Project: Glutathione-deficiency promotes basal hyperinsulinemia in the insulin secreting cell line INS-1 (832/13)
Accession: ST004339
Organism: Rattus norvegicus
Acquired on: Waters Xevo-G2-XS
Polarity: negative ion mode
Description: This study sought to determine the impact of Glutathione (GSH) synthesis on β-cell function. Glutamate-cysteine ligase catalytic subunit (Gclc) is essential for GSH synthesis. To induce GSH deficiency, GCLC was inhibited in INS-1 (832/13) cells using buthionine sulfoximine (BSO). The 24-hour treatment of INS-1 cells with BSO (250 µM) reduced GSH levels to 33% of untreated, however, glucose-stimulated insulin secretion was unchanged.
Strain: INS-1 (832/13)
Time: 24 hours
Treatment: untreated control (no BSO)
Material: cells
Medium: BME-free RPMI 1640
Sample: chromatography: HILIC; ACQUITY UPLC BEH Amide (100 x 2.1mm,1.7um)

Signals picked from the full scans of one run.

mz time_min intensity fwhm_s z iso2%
289.103 6.31 7.4e3 3 - -
247.090 6.31 5.9e3 4 - -
331.085 6.31 5.4e3 3 - -
170.044 6.31 5.2e3 3 - -
352.146 6.31 7.3e4 3 - -
259.093 6.31 1.1e4 9 - -
413.375 6.31 7.6e3 2 - -
247.093 6.31 5.6e3 5 - -
410.160 6.31 5.2e3 3 - -
308.117 6.32 3.6e4 4 1 -
620.245 6.32 7.4e3 3 - -
596.192 6.32 2.2e4 2 1 -
506.160 6.32 1.9e4 3 - -
386.118 6.32 1.3e4 2 - -
222.098 6.32 1.3e4 4 1 -
434.139 6.32 8.3e3 3 - -
348.092 6.32 7.7e3 3 1 -
530.214 6.32 6.8e3 3 1 -
555.167 6.33 1.2e4 2 1 -
382.072 6.33 8.3e3 4 - -
344.108 6.33 7.7e3 3 - -
314.095 6.33 7.2e3 3 - -
301.072 6.33 7.1e3 4 - -
465.132 6.33 5.6e3 2 - -
376.102 6.35 2.1e4 7 1 8
293.099 6.35 1.6e4 3 1 5
435.126 6.35 1.6e4 3 1 -
642.247 6.35 1.6e4 2 1 -
466.170 6.35 1.2e4 3 1 -
641.248 6.35 1.2e4 2 - -
299.099 6.35 6.7e3 4 - -
318.078 6.36 4.9e4 2 1 6
176.055 6.36 2.4e4 5 - -
596.204 6.36 1.8e4 3 - -
104.034 6.36 1.2e4 5 - -
245.076 6.36 1.2e4 3 - -
466.175 6.36 1.0e4 3 1 -
324.094 6.36 9.6e3 3 - -
244.064 6.36 8.0e3 3 - -
569.196 6.36 5.1e3 3 - -
280.105 6.36 6.4e4 3 - -
168.027 6.36 4.2e4 6 1 -
500.200 6.36 4.1e4 2 1 4
380.059 6.36 3.0e4 5 - -
281.106 6.36 2.1e4 3 - -
282.065 6.36 5.3e3 15 - -
359.044 6.37 1.1e4 5 1 -
251.097 6.37 9.5e3 2 - -
572.081 6.37 7.6e3 3 1 -
286.061 6.37 6.2e3 7 - -
525.170 6.37 5.4e3 3 - -
101.024 6.37 5.3e3 5 - -
146.846 6.37 4.0e4 2 - -
128.296 6.37 2.7e4 2 - -
586.175 6.37 2.7e4 3 1 13
337.062 6.37 2.2e4 4 1 -
241.083 6.37 1.2e4 3 - -
146.383 6.37 1.2e4 1 - -
304.059 6.37 8.5e3 4 - -
331.056 6.37 7.4e3 3 - -
268.051 6.37 6.4e3 4 - -
405.110 6.37 5.2e3 2 - -
151.061 6.38 3.2e4 3 - -
133.051 6.38 1.0e4 3 - -
325.184 6.38 6.4e3 10 - -
247.097 6.38 5.5e3 5 - -
597.201 6.38 5.1e3 6 - -
445.370 6.39 3.5e4 2 1 -
218.067 6.39 1.3e4 2 - -
401.203 6.39 9.5e3 1 1 -
445.542 6.39 8.5e3 2 - -
407.167 6.39 8.2e3 3 - -
427.145 6.39 7.7e3 4 1 -
186.077 6.39 6.7e3 3 - -
476.151 6.39 5.8e4 3 1 6
290.089 6.39 4.3e4 2 1 -
144.066 6.39 2.6e4 3 - -
308.420 6.39 2.3e4 2 - -
246.097 6.39 2.1e4 3 - -
349.071 6.39 1.2e4 3 - -
126.055 6.39 1.1e4 3 - -
200.056 6.39 1.0e4 3 - -
640.170 6.39 8.4e3 2 - -
1030.030 6.39 6.0e3 3 2 -
639.187 6.39 5.8e3 2 - -
545.213 6.40 4.9e4 3 1 9
307.434 6.40 4.3e4 3 - -
637.219 6.40 3.8e4 2 1 -
263.126 6.40 3.4e4 2 - -
143.081 6.40 1.9e4 3 - -
498.131 6.40 1.3e4 3 1 -
517.176 6.40 8.7e3 3 - -
355.120 6.40 5.6e3 2 - -
391.094 6.41 4.2e4 2 1 -
275.090 6.41 1.4e4 3 - -
405.161 6.41 1.0e4 2 - -
566.183 6.41 7.5e3 4 - -
850.169 6.41 6.4e3 3 1 18
421.080 6.41 5.6e3 3 - -
567.192 6.41 5.2e3 4 - -
424.579 6.41 8.9e3 3 2 -
305.099 6.41 6.8e3 7 - -
353.067 6.41 5.6e3 3 - -
392.095 6.41 5.1e3 3 - -
116.034 6.42 1.6e4 3 - -
333.060 6.42 5.2e3 4 1 -
274.058 6.42 5.1e3 3 - -
412.145 6.42 2.5e4 3 - -
495.162 6.42 6.5e3 3 - -
367.106 6.43 4.6e4 2 1 -
366.107 6.43 1.0e4 3 - -
424.127 6.43 5.3e3 3 - -
784.150 6.44 2.3e4 2 1 9
267.110 6.44 1.7e4 3 - -
301.064 6.44 1.5e4 3 1 -
293.099 6.45 2.7e4 3 - -
301.068 6.45 1.4e4 3 - -
462.134 6.45 1.1e4 3 1 -
262.074 6.45 2.6e4 3 - -
471.267 6.45 1.3e4 3 1 -
173.055 6.45 9.8e3 3 - -
315.100 6.46 6.7e3 4 - -
132.295 6.46 4.5e4 3 - -
306.077 6.46 1.4e4 4 - -
309.031 6.46 1.2e4 3 - -
261.236 6.46 1.1e4 2 - -
448.113 6.47 5.1e4 6 - -
114.018 6.47 4.2e4 3 - -
214.071 6.47 1.2e4 7 - -
132.791 6.47 8.6e3 2 - -
331.013 6.47 7.3e3 5 - -
320.987 6.47 6.8e3 5 1 44
136.042 6.47 6.6e3 3 - -
539.112 6.48 1.0e4 3 1 18
784.432 6.48 5.5e3 3 1 -
323.112 6.48 7.4e3 3 - -
191.019 6.49 7.1e3 8 - -
364.119 6.50 6.0e4 2 1 6
252.091 6.50 1.5e4 2 - -
562.333 6.50 9.3e3 2 - -
323.108 6.50 6.9e3 3 1 -
255.232 6.50 5.4e3 2 - -
572.081 6.50 2.5e4 2 1 -
136.963 6.50 1.3e4 6 - -
251.091 6.50 6.3e3 2 - -
299.067 6.50 5.9e3 3 - -
335.074 6.51 2.1e4 2 1 -
160.024 6.51 9.1e3 5 - -
343.056 6.51 7.6e3 3 1 -
154.011 6.51 6.8e3 7 - -
664.117 6.51 5.9e4 2 1 -
675.766 6.51 2.8e4 3 2 -
686.101 6.51 5.4e3 3 1 -
433.122 6.52 7.6e3 3 - -
449.120 6.52 1.5e4 3 - -
314.964 6.52 1.1e4 3 - -
286.068 6.52 8.7e3 3 - -
405.124 6.52 6.3e3 3 - -
408.095 6.52 5.6e3 3 1 -
406.115 6.53 2.0e4 3 1 -
422.110 6.53 8.7e3 3 - -
434.141 6.53 5.3e3 4 - -
386.968 6.53 5.2e4 2 1 8
290.982 6.53 1.7e4 2 - -
435.172 6.53 1.2e4 4 - -
174.970 6.53 9.4e3 2 - -
434.146 6.53 5.5e3 5 - -
686.839 6.53 5.3e3 3 2 -
405.120 6.53 5.2e3 3 - -
275.022 6.54 7.4e4 2 1 2
214.049 6.54 4.2e4 5 - -
455.097 6.54 4.0e4 3 1 4
274.025 6.54 1.4e4 2 - -
429.014 6.54 6.9e3 2 - -
628.812 6.54 6.3e3 4 2 -
78.957 6.54 6.1e3 6 - -
378.104 6.54 2.6e4 5 - -
288.035 6.54 7.2e3 3 - -
478.201 6.55 3.5e4 3 1 5
358.089 6.55 8.4e3 5 - -
376.455 6.55 2.6e4 4 - -
321.050 6.56 5.9e3 3 1 -
302.099 6.56 2.3e4 2 1 -
531.119 6.56 9.7e3 5 - -
248.973 6.56 8.5e3 69 - -
506.208 6.56 7.4e3 3 1 -
992.477 6.56 6.2e3 4 2 -
257.060 6.56 6.1e3 2 1 -
775.195 6.56 5.8e3 3 1 -
550.145 6.57 7.3e3 4 1 -
407.166 6.59 8.9e3 3 - -
689.818 6.59 6.6e3 4 2 -
502.179 6.59 6.5e3 3 - -
356.993 6.61 3.1e4 2 1 -
374.979 6.61 7.9e3 3 - -
318.131 6.61 6.4e3 2 - -
382.101 6.61 5.5e3 3 1 -
141.016 6.62 8.6e3 30 - -
225.098 6.63 1.9e4 3 1 -
462.178 6.63 1.8e4 2 - -
321.130 6.63 1.3e4 3 1 -
280.101 6.63 9.7e3 3 1 -
920.960 6.64 7.9e3 3 2 -
421.075 6.64 5.5e3 6 - -
254.990 6.65 1.0e4 3 - -
233.078 6.65 7.3e3 2 - -
316.113 6.66 1.1e4 3 1 -
393.150 6.66 6.1e3 3 - -
406.036 6.66 1.3e4 2 1 12
78.957 6.66 9.8e3 4 - -
288.087 6.66 8.1e3 3 - -
218.067 6.68 6.7e4 4 1 2
200.056 6.68 4.2e4 4 - -
639.188 6.68 1.1e4 3 1 -
246.097 6.68 7.6e3 4 - -
316.084 6.68 7.1e3 3 - -
219.069 6.68 5.7e3 4 1 -
168.027 6.68 5.3e3 5 - -
128.034 6.69 3.4e4 4 1 -
308.417 6.69 2.9e4 3 - -
391.135 6.69 2.8e4 3 1 -
102.054 6.69 7.0e3 5 - -
260.076 6.69 5.8e3 5 - -
532.188 6.70 2.5e4 3 1 6
233.078 6.70 2.1e4 2 1 -
565.091 6.70 1.4e4 4 1 13
233.075 6.71 1.9e4 3 1 -
879.389 6.71 2.7e4 2 2 -
472.738 6.71 5.1e3 3 2 -
272.086 6.72 2.2e4 3 - -
225.107 6.72 8.3e3 2 - -
1144.237 6.73 7.5e4 4 3 -
428.214 6.73 1.7e4 3 1 -
421.155 6.73 2.1e4 3 1 -
439.157 6.73 1.4e4 3 1 6
423.274 6.73 6.8e3 4 - -
421.159 6.74 1.9e4 3 1 -
386.032 6.74 1.7e4 3 - -
442.155 6.74 7.6e3 3 1 -
243.099 6.74 8.4e3 3 - -
422.272 6.74 5.8e3 4 - -
405.150 6.75 2.5e4 2 1 -
243.096 6.75 8.1e3 2 - -
396.114 6.76 1.3e4 3 1 -
266.087 6.76 5.3e3 6 - -
304.115 6.78 5.1e4 3 - -
508.144 6.78 6.3e3 3 1 -
398.128 6.79 2.7e4 5 1 5
185.055 6.79 9.4e3 3 - -
234.873 6.79 6.4e3 6 - -
239.870 6.79 5.6e3 5 - -
240.870 6.80 1.2e4 5 - -
238.869 6.80 9.0e3 5 - -
237.870 6.80 7.2e3 7 - -
255.232 6.80 6.6e3 24 - -
175.035 6.81 2.1e4 2 - -
162.892 6.81 5.5e3 5 - -
242.873 6.81 5.4e3 5 - -
203.065 6.81 7.2e3 3 - -
522.204 6.82 6.4e3 4 - -
225.166 6.82 5.2e3 3 - -
391.136 6.83 1.2e4 3 - -
280.105 6.83 2.9e4 10 1 -
366.122 6.84 1.2e4 6 1 -
335.145 6.84 1.2e4 3 1 -
534.097 6.84 7.6e3 3 1 16
232.922 6.84 5.5e3 3 1 -
219.063 6.85 9.0e3 3 1 -
421.075 6.85 1.9e4 4 1 -
436.230 6.85 1.3e4 3 1 -
420.164 6.86 5.5e3 3 - -
558.065 6.86 2.3e4 2 1 -
633.318 6.86 8.4e3 3 1 9
478.186 6.86 7.1e3 5 - -
633.325 6.87 9.1e3 3 1 9
204.050 6.87 2.1e4 4 1 -
186.040 6.87 1.0e4 7 - -
428.060 6.87 6.1e3 3 - -
306.083 6.88 4.1e4 5 - -
203.066 6.88 1.6e4 2 - -
424.032 6.88 6.0e3 3 - -
471.104 6.88 5.8e3 3 - -
693.293 6.89 2.3e4 3 1 10
212.223 6.89 1.2e4 45 - -
560.257 6.89 1.1e4 3 1 -
343.091 6.89 9.4e3 3 1 -
601.277 6.89 6.3e3 3 2 -
469.163 6.89 1.3e4 3 1 -
508.145 6.89 1.0e4 2 1 -
448.166 6.89 6.5e3 3 1 -
477.189 6.90 2.5e4 3 - -
94.979 6.90 1.2e4 24 - -
919.368 6.90 6.3e3 3 2 -
476.193 6.90 5.3e3 4 - -
280.101 6.90 2.0e4 4 - -
458.225 6.90 6.7e3 3 1 -
237.090 6.92 4.6e4 16 - -
154.946 6.92 1.7e4 14 - -
196.993 6.92 1.2e4 14 1 -
489.148 6.92 9.0e3 3 1 -
232.925 6.92 6.8e3 5 1 -
864.417 6.92 5.7e3 3 2 -
246.071 6.92 1.2e4 3 - -
229.082 6.92 9.8e3 3 - -
429.056 6.93 1.1e4 2 1 -
391.145 6.93 1.0e4 3 - -
172.957 6.93 3.1e4 14 - -
463.393 6.93 6.2e3 2 - -
462.178 6.94 5.1e4 3 - -
171.006 6.94 1.5e4 3 - -
197.567 6.95 7.0e3 3 - -
219.560 6.96 6.7e4 2 2 -
477.190 6.96 5.1e4 2 - -
440.345 6.96 4.7e4 2 - -
396.141 6.96 1.8e4 2 - -
334.125 6.96 1.8e4 2 - -
476.191 6.96 8.3e3 2 - -
494.028 6.97 5.2e4 1 1 85
492.026 6.97 3.8e4 1 - -
493.028 6.97 2.3e4 2 - -
480.126 6.97 1.7e4 1 - -
440.517 6.97 1.2e4 2 - -
302.067 6.97 8.1e3 2 - -
325.184 6.97 5.5e3 17 - -
538.100 6.97 7.7e4 1 1 -
424.046 6.97 2.4e4 2 - -
291.084 6.97 1.1e4 1 - -
389.052 6.97 1.1e4 1 - -
405.079 6.97 6.4e3 1 - -
432.094 6.97 5.3e3 1 - -
191.019 6.97 5.1e3 2 - -
252.914 6.98 2.3e4 3 - -
156.925 6.98 1.8e4 3 - -
562.036 6.98 8.8e3 5 - -
236.882 6.99 2.6e4 3 - -
344.004 6.99 7.0e3 3 1 -
760.069 6.99 5.5e4 2 1 10
216.907 6.99 2.9e4 3 - -
660.003 6.99 2.1e4 3 - -
880.020 6.99 1.9e4 2 1 15
176.918 6.99 1.5e4 2 - -
540.287 7.00 6.5e4 3 1 -
79.956 7.00 5.7e4 3 - -
97.612 7.00 1.8e4 2 - -
558.302 7.00 1.3e4 2 - -
97.958 7.00 1.2e4 3 - -
408.011 7.00 1.1e4 3 1 -
1081.120 7.00 1.0e4 2 1 11
782.053 7.00 9.9e3 3 1 -
540.588 7.00 7.2e3 2 1 -
426.024 7.00 6.2e3 3 1 -
290.958 7.00 5.7e3 2 - -
540.478 7.00 1.9e4 2 1 -
281.058 7.01 1.3e4 3 - -
563.364 7.01 6.5e3 2 - -
134.046 7.01 6.0e3 4 - -
168.042 7.01 8.1e3 5 1 -
284.028 7.02 7.8e3 2 - -
726.024 7.03 4.7e4 3 1 -
485.107 7.03 1.9e4 2 1 -
727.997 7.03 7.6e3 2 1 16
111.019 7.03 5.8e3 3 - -
303.033 7.03 4.9e4 3 2 -
494.047 7.03 3.9e4 3 1 -
362.004 7.03 5.5e3 3 1 -
482.955 7.04 3.1e4 3 1 -
1010.082 7.04 2.6e4 3 1 9
202.071 7.04 2.4e4 3 1 -
611.040 7.04 1.3e4 2 - -
635.065 7.04 1.1e4 3 - -
666.044 7.04 6.4e3 3 1 13
806.999 7.04 7.4e4 2 1 5
607.957 7.04 4.1e4 3 - -
610.869 7.04 1.9e4 3 - -
612.098 7.04 1.3e4 2 - -
403.362 7.04 1.2e4 2 - -
617.058 7.04 8.8e3 3 1 -
610.713 7.04 8.3e3 2 - -
405.152 7.04 6.7e3 3 - -
666.038 7.04 6.5e3 3 1 -
748.007 7.04 6.3e3 3 - -
709.026 7.04 5.9e3 1 - -
384.985 7.05 4.8e4 3 1 -
403.198 7.05 4.5e4 2 1 -
606.761 7.05 3.8e4 3 - -
607.337 7.05 3.5e4 3 - -
809.158 7.05 3.3e4 2 1 8
613.567 7.05 1.1e4 2 - -
704.042 7.05 8.0e3 3 - -
300.355 7.05 7.9e3 2 - -
609.191 7.05 6.0e3 2 - -
710.049 7.06 1.2e4 4 1 11
845.978 7.06 6.7e3 2 1 -
867.955 7.06 5.3e3 2 - -
333.058 7.07 3.5e4 4 1 3
158.924 7.07 2.5e4 2 - -
240.895 7.07 2.1e4 2 - -
464.951 7.07 1.6e4 1 - -
642.892 7.07 1.5e4 3 - -
954.059 7.07 1.4e4 2 1 -
